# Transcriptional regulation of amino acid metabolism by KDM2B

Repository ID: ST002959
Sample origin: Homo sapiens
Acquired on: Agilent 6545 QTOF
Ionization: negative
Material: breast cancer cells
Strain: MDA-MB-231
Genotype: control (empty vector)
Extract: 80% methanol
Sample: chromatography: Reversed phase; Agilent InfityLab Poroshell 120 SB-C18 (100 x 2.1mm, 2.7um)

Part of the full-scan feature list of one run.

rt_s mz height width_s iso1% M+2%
81 805.975 2.3e5 10 - -
81 657.037 2.3e5 4 50 -
81 803.927 2.3e5 5 - -
81 628.557 2.2e5 4 - -
81 207.836 2.1e5 6 - -
81 202.071 1.5e5 6 - -
81 644.031 1.4e5 4 - -
81 863.932 1.3e5 7 - -
81 677.045 1.1e5 4 - -
81 701.990 1.1e5 6 - -
81 861.887 9.9e4 4 - -
81 717.018 9.1e4 4 54 -
81 308.978 8.1e4 6 - -
81 715.994 7.9e4 3 - -
81 567.366 7.2e4 4 - -
81 374.790 6.6e4 3 - -
81 209.833 6.4e4 6 - -
81 923.888 6.3e4 5 - -
81 555.497 6.2e4 5 - -
81 249.992 5.6e4 6 - -
81 580.166 5.5e4 6 - -
81 759.947 5.5e4 5 - -
81 506.387 5.4e4 3 - -
81 638.065 4.8e4 3 - -
81 586.495 4.7e4 5 - -
81 115.039 4.1e4 6 - -
82 256.876 2.9e5 12 - -
82 587.030 2.5e5 8 17 -
82 234.894 2.1e5 3 - -
82 325.071 1.6e5 8 - -
82 656.075 1.4e5 7 - -
82 696.046 1.3e5 6 - -
82 176.036 1.3e5 3 - -
82 418.112 1.2e5 3 - -
82 644.989 9.7e4 7 - -
82 470.982 9.7e4 20 - -
82 258.873 9.5e4 7 - -
82 707.996 9.1e4 4 - -
82 540.894 8.0e4 5 - -
82 655.067 7.4e4 7 - -
82 686.516 7.4e4 3 - -
82 607.543 6.7e4 4 - -
82 479.428 6.5e4 6 - -
82 407.031 5.7e4 5 - -
82 372.793 5.7e4 4 - -
82 526.517 5.0e4 3 - -
83 238.931 1.2e5 4 - -
83 357.104 1.1e5 3 - -
83 201.052 8.0e4 3 - -
83 503.959 7.1e4 17 - -
83 130.950 6.0e4 3 - -
83 247.093 2.9e5 3 - -
83 162.040 1.6e5 3 - -
83 623.878 1.6e5 2 - -
83 669.911 1.3e5 3 - -
83 200.056 9.3e4 10 - -
83 601.009 6.9e4 8 - -
83 539.138 6.7e4 5 - -
83 622.068 5.8e4 6 - -
83 654.096 5.8e4 5 - -
84 386.016 3.6e5 3 - -
84 918.999 3.0e5 3 - -
84 647.929 3.0e5 7 - -
84 456.076 2.8e5 4 - -
84 324.086 2.7e5 2 - -
84 683.501 2.2e5 2 - -
84 549.952 2.0e5 10 - -
84 476.023 1.8e5 3 - -
84 420.022 1.4e5 2 - -
84 158.013 1.4e5 4 - -
84 290.088 1.3e5 2 - -
84 233.077 1.3e5 3 - -
84 336.051 1.3e5 4 - -
84 326.064 1.2e5 3 - -
84 424.006 1.2e5 3 - -
84 487.988 1.2e5 2 - -
84 382.000 1.1e5 3 - -
84 380.120 1.1e5 3 - -
84 1033.102 9.5e4 3 - -
84 465.982 7.0e4 8 - -
84 492.964 5.7e4 13 - -
84 211.000 5.1e4 3 - -
85 243.027 3.0e5 3 - -
85 132.029 2.7e5 5 - -
85 580.049 2.6e5 3 - -
85 976.981 2.2e5 3 27 -
85 771.056 2.1e5 3 - -
85 616.024 1.8e5 3 - -
85 973.009 1.3e5 3 - -
85 998.962 1.1e5 4 - -
85 575.950 9.9e4 3 - -
85 543.944 9.4e4 10 - -
85 102.018 7.7e4 4 - -
85 926.008 7.3e4 3 - -
85 702.120 7.2e4 3 - -
85 474.042 4.9e4 3 - -
86 481.977 3.2e5 11 - -
86 547.955 2.5e5 3 - -
86 119.034 2.2e5 6 - -
86 497.102 1.6e5 4 - -
86 1055.084 9.0e4 4 - -
86 885.040 7.7e4 3 - -
86 517.966 7.0e4 3 - -
86 641.942 6.3e4 6 - -
86 949.011 6.3e4 4 - -
86 1077.067 6.0e4 3 - -
86 265.037 5.3e4 4 - -
86 122.023 4.1e4 18 - -
86 750.058 3.6e5 3 27 -
86 913.013 1.6e5 3 - -
86 216.019 1.4e5 6 - -
86 529.976 9.7e4 9 - -
86 680.003 8.8e4 3 - -
86 764.051 8.0e4 3 - -
86 345.141 7.6e4 5 - -
87 661.993 3.9e5 3 - -
87 482.961 2.8e5 14 - -
87 683.973 2.7e5 3 - -
87 772.041 2.7e5 3 - -
87 408.976 2.5e5 3 - -
87 332.939 2.4e5 3 - -
87 445.021 2.2e5 3 - -
87 762.077 2.1e5 3 - -
87 348.973 1.6e5 3 - -
87 539.994 1.5e5 6 - -
87 620.001 1.4e5 3 - -
87 510.003 1.4e5 6 - -
87 536.991 1.3e5 3 - -
87 830.023 1.2e5 4 - -
87 203.103 1.2e5 3 - -
87 852.008 1.1e5 4 - -
87 784.060 1.1e5 3 - -
87 766.053 1.1e5 3 - -
87 404.999 1.0e5 13 - -
87 794.022 1.0e5 3 - -
87 359.005 9.6e4 4 - -
87 760.010 8.6e4 3 - -
87 346.125 8.1e4 5 - -
87 304.991 8.0e4 3 - -
87 788.034 8.0e4 2 - -
87 198.023 7.1e4 4 - -
87 873.989 6.6e4 6 - -
87 206.946 6.2e4 4 - -
87 253.986 5.2e4 5 - -
87 373.029 5.2e4 4 - -
87 345.010 5.0e4 3 - -
87 677.963 4.8e4 6 - -
87 800.027 4.6e4 4 - -
87 162.022 4.3e4 6 - -
88 270.913 3.8e5 4 - -
88 391.016 3.3e5 4 - -
88 250.928 3.1e5 4 - -
88 521.958 2.3e5 6 - -
88 222.983 2.2e5 3 - -
88 272.910 2.2e5 3 - -
88 561.977 2.0e5 6 - -
88 144.029 1.9e5 6 - -
88 354.921 1.5e5 3 - -
88 440.942 1.1e5 3 - -
88 522.955 1.1e5 6 - -
88 595.957 1.1e5 13 - -
88 126.018 1.1e5 3 - -
88 280.942 1.0e5 3 - -
88 330.869 9.7e4 3 - -
88 504.943 8.0e4 13 - -
88 350.950 6.8e4 3 - -
88 723.964 6.3e4 3 - -
88 567.052 6.3e4 8 - -
88 346.021 6.2e4 3 - -
88 532.444 6.0e4 10 - -
88 312.929 5.8e4 3 - -
88 412.999 5.5e4 3 - -
88 496.904 4.9e4 3 - -
88 595.056 4.8e4 6 - -
88 608.914 4.4e4 5 - -
88 727.034 4.3e4 5 - -
88 187.004 4.1e4 3 - -
88 288.053 3.0e5 3 - -
88 302.049 3.0e5 3 - -
88 235.026 2.1e5 4 - -
88 111.018 2.1e5 7 - -
88 438.946 1.4e5 3 - -
88 328.871 1.0e5 3 - -
88 308.887 9.4e4 3 - -
88 297.070 7.9e4 3 - -
88 178.939 7.6e4 15 - -
88 360.008 6.3e4 3 - -
88 88.002 6.0e4 15 - -
88 581.914 5.9e4 4 - -
88 531.986 5.0e4 5 - -
88 234.030 4.9e4 3 - -
88 312.095 4.1e4 10 - -
89 198.917 3.9e5 9 - -
89 206.001 3.0e5 4 - -
89 195.810 2.3e5 6 - -
89 192.033 2.2e5 4 - -
89 214.032 2.0e5 3 - -
89 266.005 1.9e5 4 - -
89 244.022 1.7e5 4 - -
89 247.976 1.5e5 4 - -
